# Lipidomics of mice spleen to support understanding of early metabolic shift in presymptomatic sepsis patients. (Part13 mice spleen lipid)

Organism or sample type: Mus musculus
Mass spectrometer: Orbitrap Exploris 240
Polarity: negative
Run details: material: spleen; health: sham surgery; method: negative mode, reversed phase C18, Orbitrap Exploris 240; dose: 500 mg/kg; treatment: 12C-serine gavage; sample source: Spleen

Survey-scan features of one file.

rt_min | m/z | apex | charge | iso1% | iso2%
9.37 | 1201.120 | 2.8e5 | 1 | 65 | 39
9.40 | 1200.120 | 2.8e5 | - | - | -
9.41 | 940.550 | 3.5e5 | 1 | 49 | -
9.43 | 698.513 | 6.7e5 | - | - | -
9.43 | 724.528 | 6.7e5 | 1 | 46 | -
9.44 | 249.978 | 1.2e6 | - | - | -
9.44 | 1050.151 | 1.0e6 | 1 | 94 | 88
9.44 | 235.926 | 1.0e6 | - | - | -
9.44 | 239.949 | 6.1e5 | - | - | -
9.44 | 1044.118 | 4.8e5 | - | - | -
9.44 | 231.932 | 4.0e5 | - | - | -
9.44 | 225.897 | 3.7e5 | - | - | -
9.44 | 807.585 | 3.5e5 | 1 | 22 | -
9.44 | 1004.133 | 3.4e5 | 1 | 91 | -
9.44 | 1004.218 | 3.3e5 | - | - | -
9.44 | 996.186 | 2.6e5 | 1 | 64 | -
9.46 | 872.563 | 1.2e6 | 1 | 47 | -
9.46 | 934.533 | 6.7e5 | - | - | -
9.46 | 699.516 | 2.9e5 | - | - | -
9.47 | 794.547 | 4.6e5 | - | - | -
9.47 | 1002.520 | 3.7e5 | 1 | 52 | 19
9.47 | 995.076 | 3.3e5 | - | - | -
9.49 | 935.537 | 3.8e5 | 1 | 31 | -
9.49 | 1030.112 | 2.8e5 | 1 | 84 | 94
9.50 | 1005.219 | 3.2e5 | 1 | 64 | -
9.50 | 975.263 | 2.3e5 | 1 | 92 | -
9.51 | 933.214 | 7.9e5 | 1 | 81 | 83
9.51 | 1011.194 | 3.2e5 | 1 | 86 | 66
9.51 | 1045.171 | 2.4e5 | - | - | -
9.51 | 856.537 | 2.3e5 | 1 | 62 | -
9.51 | 821.566 | 2.1e5 | - | - | -
9.52 | 946.182 | 2.1e6 | - | - | -
9.52 | 461.116 | 9.9e5 | - | - | -
9.52 | 973.201 | 7.3e5 | - | - | -
9.52 | 912.204 | 7.2e5 | 1 | 43 | -
9.52 | 655.068 | 5.1e5 | 1 | 60 | 38
9.52 | 889.251 | 5.0e5 | 1 | 68 | 50
9.52 | 745.116 | 4.5e5 | - | - | -
9.52 | 203.087 | 3.5e5 | - | - | -
9.52 | 747.115 | 3.1e5 | 1 | 43 | -
